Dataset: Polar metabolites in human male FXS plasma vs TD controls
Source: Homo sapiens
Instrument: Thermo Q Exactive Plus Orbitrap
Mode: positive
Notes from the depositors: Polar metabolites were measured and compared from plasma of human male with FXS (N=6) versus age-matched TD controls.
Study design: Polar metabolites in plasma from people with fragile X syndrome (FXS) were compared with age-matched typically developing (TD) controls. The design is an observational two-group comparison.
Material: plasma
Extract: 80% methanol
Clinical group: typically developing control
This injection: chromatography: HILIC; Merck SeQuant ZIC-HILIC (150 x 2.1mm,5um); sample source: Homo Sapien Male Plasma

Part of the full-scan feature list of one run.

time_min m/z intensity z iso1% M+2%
6.49 72.081 4.9e7 1 0 -
6.49 212.095 1.8e7 1 8 5
6.49 104.118 2.8e6 - - -
6.49 111.092 1.0e6 1 8 -
6.49 162.050 5.8e5 - - -
6.49 100.076 5.7e5 - - -
6.51 146.081 5.9e6 1 6 -
6.51 123.055 3.2e6 - - -
6.51 176.128 2.0e6 - - -
6.51 70.066 9.9e5 - - -
6.51 114.091 6.8e5 - - -
6.53 113.107 4.2e6 - - -
6.58 86.097 1.1e6 - - -
6.61 70.066 8.6e6 - - -
6.61 140.118 1.8e6 - - -
6.63 147.113 3.3e6 1 6 -
6.63 250.051 1.9e6 1 11 -
6.63 192.123 1.4e6 1 8 -
6.63 71.069 1.2e6 - - -
6.63 111.092 9.9e5 - - -
6.68 157.097 6.3e5 - - -
6.70 116.071 3.0e8 1 0 -
6.70 117.074 1.7e7 1 2 -
6.72 121.087 4.9e6 - - -
6.72 138.102 4.3e6 - - -
6.72 90.092 2.3e6 1 4 -
6.72 203.139 1.1e6 1 11 -
6.72 189.123 9.7e5 1 11 -
6.72 74.079 6.0e5 - - -
6.72 91.055 5.7e5 - - -
6.75 70.066 2.0e7 - - -
6.77 170.092 3.4e7 1 8 1
6.77 126.103 1.8e6 - - -
6.77 147.044 8.2e5 - - -
6.80 182.081 1.0e7 1 10 -
6.80 136.076 3.7e6 1 9 -
6.80 123.044 1.6e6 1 8 -
6.80 188.101 5.8e5 - - -
6.82 165.054 3.1e6 1 13 -
6.82 144.102 3.0e6 1 7 -
6.82 125.071 2.7e6 - - -
6.82 140.118 1.9e6 - - -
6.82 119.049 9.1e5 - - -
6.82 115.123 7.4e5 - - -
6.82 172.133 6.2e5 - - -
6.82 241.154 6.0e5 1 20 -
6.82 97.076 5.7e5 - - -
6.82 114.103 5.3e5 - - -
6.84 205.118 1.9e6 1 9 -
6.87 88.076 8.5e6 - - -
6.89 74.097 6.4e6 - - -
6.89 87.092 1.5e6 - - -
6.91 127.087 1.1e6 - - -
6.91 130.159 9.9e5 - - -
6.94 132.102 9.9e6 1 7 -
6.94 105.102 7.8e6 - - -
6.94 229.154 7.3e6 1 12 -
6.94 138.102 4.5e6 1 8 -
6.94 113.107 4.1e6 - - -
6.94 124.087 2.9e6 - - -
6.94 224.128 2.2e6 - - -
6.94 140.118 1.9e6 - - -
6.94 143.081 1.8e6 1 7 -
6.94 194.117 1.5e6 1 11 -
6.94 111.092 1.2e6 1 7 -
6.94 139.123 8.1e5 - - -
6.94 250.093 6.7e5 - - -
6.96 249.108 2.6e6 1 11 -
6.96 90.092 1.4e6 - - -
6.96 233.124 1.0e6 - - -
7.01 123.040 6.6e5 - - -
7.03 123.055 3.2e6 - - -
7.03 124.087 2.2e6 - - -
7.03 139.018 5.7e5 - - -
7.03 162.131 5.6e5 - - -
7.06 162.045 6.9e5 - - -
7.10 162.112 9.2e8 1 8 1
7.10 105.102 6.3e6 - - -
7.10 163.109 3.5e6 - - -
7.10 129.066 3.1e6 - - -
7.10 102.092 2.4e6 1 7 -
7.10 129.102 1.8e6 - - -
7.10 103.039 1.6e6 - - -
7.10 86.097 1.2e6 - - -
7.10 203.175 1.1e6 - - -
7.10 154.134 6.8e5 - - -
7.10 200.068 5.3e5 - - -
7.13 160.133 2.6e7 1 9 7
7.13 146.117 1.8e7 1 7 -
7.15 104.107 3.6e6 - - -
7.15 162.093 1.4e6 - - -
7.17 166.053 2.0e6 - - -
7.22 129.066 8.0e6 1 6 -
7.25 175.108 2.9e6 1 9 -
7.25 116.071 1.6e6 - - -
7.27 83.061 8.3e5 - - -
7.29 104.071 4.5e6 1 4 -
7.32 124.087 2.3e6 - - -
7.34 116.071 1.6e6 - - -
7.36 168.069 8.5e5 1 9 -
7.39 123.055 4.9e6 - - -
7.39 129.102 1.1e6 - - -
7.39 276.144 7.4e5 1 17 -
7.41 194.102 3.2e6 - - -
7.41 144.102 1.6e6 1 8 -
7.44 191.102 8.3e6 1 8 -
7.46 212.095 3.7e7 - - -
7.48 239.106 5.2e5 - - -
7.51 235.092 2.1e7 1 9 1
7.53 122.081 9.2e6 - - -
7.53 158.154 5.9e5 1 12 -
7.55 213.098 2.7e6 - - -
7.55 90.055 1.8e6 - - -
7.55 214.091 1.6e6 1 8 6
7.58 88.076 5.3e6 - - -
7.58 188.103 1.1e6 1 9 -
7.58 189.123 7.2e5 1 10 -
7.58 205.068 6.3e5 - - -
7.60 136.062 9.9e6 1 6 -
7.60 268.103 8.2e6 1 12 1
7.60 123.055 4.1e6 - - -
7.60 252.144 7.9e5 - - -
7.60 174.087 7.8e5 1 10 -
7.60 139.123 7.5e5 - - -
7.60 194.084 5.6e5 1 12 -
7.63 111.092 1.1e6 1 8 -
7.65 146.081 1.5e6 - - -
7.65 205.082 1.2e6 1 8 -
7.67 74.097 5.5e6 - - -
7.67 87.092 1.5e6 - - -
7.72 88.076 8.8e6 - - -
7.72 140.118 2.5e6 1 8 -
7.72 195.113 1.1e6 - - -
7.72 213.123 9.0e5 1 12 -
7.75 127.087 1.5e6 - - -
7.77 87.092 2.2e6 - - -
7.77 141.102 1.1e6 1 10 -
7.79 120.066 1.5e7 1 5 -
7.79 74.061 3.8e6 1 4 -
7.79 102.055 3.8e6 1 4 -
7.79 156.069 6.6e5 - - -
7.82 132.065 2.7e6 - - -
7.84 156.077 1.4e8 1 7 -
7.84 110.071 4.6e7 1 5 -
7.84 162.097 5.4e6 - - -
7.84 83.061 2.6e6 - - -
7.84 95.061 2.4e6 1 8 -
7.84 124.087 1.9e6 - - -
7.84 126.103 1.5e6 - - -
7.84 93.045 1.5e6 1 5 -
7.84 115.088 1.2e6 - - -
7.84 250.093 7.9e5 - - -
7.86 88.076 1.2e7 1 5 -
7.86 178.058 8.7e6 1 6 1
7.86 106.086 6.7e6 1 4 -
7.86 111.055 6.7e6 1 6 -
7.86 87.092 2.8e6 - - -
7.86 90.055 2.3e6 - - -
7.86 112.087 1.6e6 - - -
7.86 157.074 1.4e6 1 9 -
7.86 114.066 1.4e6 - - -
7.86 166.097 9.8e5 1 10 -
7.86 202.097 9.1e5 - - -
7.86 238.118 6.5e5 1 16 -
7.86 249.108 5.3e5 - - -
7.91 132.066 1.2e7 1 6 3
7.96 132.077 1.8e8 1 4 1
7.96 133.074 2.2e6 1 5 -
7.96 140.118 2.1e6 - - -
7.96 114.103 8.8e5 - - -
7.96 116.107 5.9e5 - - -
7.98 114.066 5.2e6 1 4 -
7.98 258.110 4.2e6 1 9 -
7.98 127.087 1.7e6 - - -
7.98 220.108 1.1e6 1 14 -
7.98 152.118 9.2e5 - - -
8.01 90.055 1.4e7 1 3 -
8.01 87.092 2.6e6 - - -
8.01 280.092 1.3e6 - - -
8.01 296.065 6.0e5 - - -
8.03 203.052 1.9e6 1 7 -
8.03 136.048 1.8e6 - - -
8.03 154.059 1.2e6 - - -
8.03 186.106 5.7e5 - - -
8.03 200.044 5.5e5 - - -
8.05 129.066 2.6e7 1 5 1
8.05 105.102 1.0e7 - - -
8.05 234.077 8.7e6 1 7 4
8.05 104.107 4.8e6 1 5 -
8.05 83.061 4.1e6 1 5 -
8.05 250.051 3.3e6 1 9 8
8.05 111.055 3.0e6 - - -
8.05 252.077 2.6e6 1 10 -
8.05 72.081 1.9e6 - - -
8.05 156.042 1.7e6 - - -
8.05 140.068 1.3e6 - - -
8.05 203.175 9.7e5 - - -
8.05 212.139 9.6e5 - - -
8.05 170.032 8.4e5 - - -
8.05 230.150 8.3e5 - - -
8.05 309.129 7.6e5 - - -
8.05 231.134 6.0e5 - - -
8.05 144.113 5.8e5 - - -
8.08 230.095 5.1e6 1 10 5
8.08 104.118 5.0e6 - - -
8.08 268.051 7.5e5 - - -
8.10 84.045 2.6e7 - - -
8.10 87.092 2.6e6 - - -
8.10 217.129 9.7e5 - - -
8.10 979.719 8.5e5 - - -
8.10 280.186 7.6e5 - - -
8.10 979.608 7.2e5 3 139 -
8.10 331.110 5.5e5 - - -
8.12 169.058 1.2e7 1 7 -
8.12 151.048 2.4e6 1 7 -
8.12 152.032 1.5e6 1 7 -
8.12 177.087 1.2e6 - - -
8.12 177.102 6.3e5 - - -
8.12 106.106 5.3e5 - - -
8.15 131.053 6.3e6 - - -
8.15 229.118 1.5e6 1 10 -
8.15 130.044 5.7e5 - - -
8.17 83.061 2.0e6 - - -
8.17 185.032 6.1e5 - - -
8.20 153.066 7.1e5 - - -
8.22 130.050 1.2e8 1 0 1
8.22 147.076 1.2e8 1 0 1
8.22 84.045 2.8e7 1 5 -
8.22 148.080 7.1e6 1 2 -
8.22 131.053 7.0e6 1 12 4
8.22 126.022 3.5e6 - - -
8.22 171.076 2.6e6 1 9 -
8.22 980.052 7.9e5 - - -
8.24 101.071 2.6e6 1 5 -
8.24 87.092 2.1e6 - - -
8.24 148.073 1.0e6 - - -
8.27 130.045 8.3e5 - - -
8.27 211.107 7.1e5 - - -
8.27 194.129 6.5e5 - - -
8.29 365.105 2.8e6 1 14 -
8.29 86.060 1.8e6 1 5 -
8.29 239.063 9.1e5 - - -
8.29 190.118 5.6e5 - - -
8.29 128.071 5.6e5 - - -
8.34 74.097 6.5e6 - - -
8.34 133.061 2.1e6 1 4 -
8.34 139.018 5.3e5 - - -
8.36 217.082 1.0e7 1 10 1
8.36 123.055 3.3e6 - - -
8.36 189.087 1.9e6 1 6 -
8.41 132.065 1.8e6 - - -
8.43 346.020 1.1e6 - - -
8.43 97.992 1.1e6 - - -
8.43 176.103 5.5e5 - - -
8.50 372.071 1.6e7 1 14 -
8.50 328.081 1.4e6 1 12 -
8.50 498.059 7.4e5 2 43 -
8.50 331.071 5.9e5 - - -
8.53 293.097 4.2e8 1 11 2
8.53 496.063 8.4e6 2 34 -
8.53 247.092 1.6e6 1 14 -
8.53 371.074 1.1e6 - - -
8.53 661.583 1.1e6 - - -
8.53 350.018 9.2e5 - - -
8.53 73.274 8.7e5 - - -
8.53 359.023 6.3e5 - - -
8.55 331.044 2.4e8 1 11 2
8.55 661.081 3.3e7 1 21 6
8.55 160.060 1.3e7 1 8 1
8.55 132.065 6.4e6 1 5 -
8.55 335.037 5.0e6 1 15 -
8.55 139.018 2.1e6 - - -
8.55 287.055 2.0e6 1 9 -
8.55 826.100 1.9e6 2 72 -
8.55 991.118 1.8e6 1 31 11
8.55 73.453 1.6e6 - - -
8.55 515.036 7.7e5 2 32 -
8.55 226.026 6.7e5 - - -
8.57 315.067 1.2e7 1 20 14
8.57 349.055 5.2e6 1 14 4
8.57 645.104 3.0e6 1 32 17
8.57 665.074 1.4e6 1 30 -
8.57 353.026 1.3e6 - - -
8.57 293.045 6.4e5 - - -
8.60 123.055 2.6e6 - - -
8.60 97.992 1.5e6 - - -
8.60 410.018 9.8e5 - - -
8.60 114.055 7.0e5 - - -
8.60 827.102 5.2e5 - - -
8.62 118.086 5.1e6 - - -
8.62 88.076 3.0e6 - - -
8.62 118.061 1.6e6 - - -
8.62 106.050 1.2e6 - - -
8.62 436.087 6.2e5 - - -
8.62 339.034 5.2e5 - - -
8.67 148.060 3.6e6 1 6 -
8.67 124.087 1.5e6 - - -
8.67 84.045 1.1e6 - - -
8.67 102.055 5.7e5 - - -
8.69 315.079 1.5e7 - - -
8.69 118.061 2.9e6 - - -
8.79 159.076 1.1e7 1 7 -
8.79 176.103 9.7e6 1 7 -
8.79 355.011 2.0e6 1 12 55
8.81 162.076 1.4e6 1 8 9
8.81 113.071 1.2e6 - - -
8.81 359.006 6.6e5 - - -
8.81 966.494 6.4e5 - - -
8.81 647.092 5.4e5 - - -
8.83 317.056 7.0e6 1 11 2
8.83 136.062 3.5e6 - - -
8.83 124.087 1.5e6 - - -
8.83 184.073 1.3e6 - - -
8.83 144.065 7.0e5 - - -
8.86 123.055 3.3e6 - - -
8.90 316.083 1.6e6 - - -
8.93 350.015 9.1e5 - - -
8.95 346.009 1.0e6 - - -
8.97 349.017 7.1e5 - - -
9.02 74.097 5.5e6 - - -
9.02 88.076 4.9e6 - - -
9.05 276.119 1.5e6 1 12 -
9.07 105.102 5.4e6 - - -
9.09 298.052 1.1e6 1 11 9
9.19 114.066 1.1e6 - - -
9.21 127.087 6.1e5 - - -
9.31 241.031 4.8e6 1 6 8
9.31 263.013 9.1e5 - - -
9.31 126.103 6.5e5 - - -
9.38 74.097 6.0e6 - - -
9.41 104.118 2.1e6 - - -
9.43 105.102 1.1e7 - - -
9.55 127.087 5.6e5 - - -
9.60 126.103 6.9e5 - - -
9.60 114.103 5.8e5 - - -
9.62 87.092 1.4e6 1 5 -
9.65 105.102 1.2e7 - - -
9.65 88.076 1.2e7 - - -
9.70 104.107 5.4e6 - - -
9.70 127.087 5.7e5 - - -
9.77 74.097 6.4e6 - - -
9.77 89.079 5.8e5 - - -
9.77 106.106 5.7e5 - - -
9.86 123.055 3.5e6 - - -
9.86 126.103 5.7e5 - - -
9.91 105.110 2.1e6 1 4 -
9.91 317.055 1.6e6 1 9 -
9.96 74.097 6.2e6 - - -
10.03 471.006 7.1e5 1 14 13
10.10 126.103 6.3e5 - - -
10.25 88.076 1.1e7 - - -
10.34 175.144 7.9e5 - - -
10.46 88.076 1.1e7 - - -
10.49 104.118 1.4e6 - - -
10.54 203.150 3.3e6 1 9 -
10.70 145.133 7.5e5 - - -
10.85 293.097 6.2e6 1 11 -
10.87 123.055 4.3e6 - - -
11.04 105.102 7.4e6 - - -
11.19 88.076 9.5e6 - - -
11.31 105.102 9.8e6 - - -
11.31 189.160 2.0e6 1 10 -
11.45 116.071 3.3e6 1 5 -
11.45 133.097 3.0e6 1 6 -
11.50 115.087 1.4e6 1 6 -
11.52 127.087 5.6e5 - - -
11.67 105.102 1.1e7 - - -
11.72 88.076 1.1e7 - - -
11.86 161.128 1.5e6 1 7 -
12.10 105.102 1.0e7 - - -
12.29 88.076 1.1e7 - - -
12.42 74.097 6.6e6 - - -
12.46 84.081 6.1e6 - - -
12.51 191.102 7.8e5 1 8 -
12.54 147.113 1.9e7 1 7 -
12.54 130.086 1.4e7 1 7 -
12.54 84.081 6.7e6 1 6 -
12.54 129.102 1.0e6 1 9 -
12.56 105.103 1.0e7 - - -
12.56 74.097 6.8e6 - - -
12.66 127.087 5.5e5 - - -
12.87 88.076 1.1e7 - - -
12.92 74.097 7.5e6 - - -
12.92 123.055 4.8e6 - - -
13.07 175.119 2.9e7 1 7 -
13.07 181.139 1.4e6 - - -
13.09 130.097 5.8e5 - - -
13.19 105.102 9.8e6 - - -
13.26 112.087 8.1e5 - - -
13.52 189.134 3.1e6 1 8 -
13.55 74.097 7.4e6 - - -
13.72 123.055 5.0e6 - - -
13.76 105.102 9.7e6 - - -
13.84 123.055 5.1e6 - - -
13.84 127.087 5.7e5 - - -
14.03 127.087 5.6e5 - - -
14.15 74.097 7.6e6 - - -
14.25 123.055 5.3e6 - - -
14.25 127.087 5.4e5 - - -
14.34 105.102 9.9e6 - - -
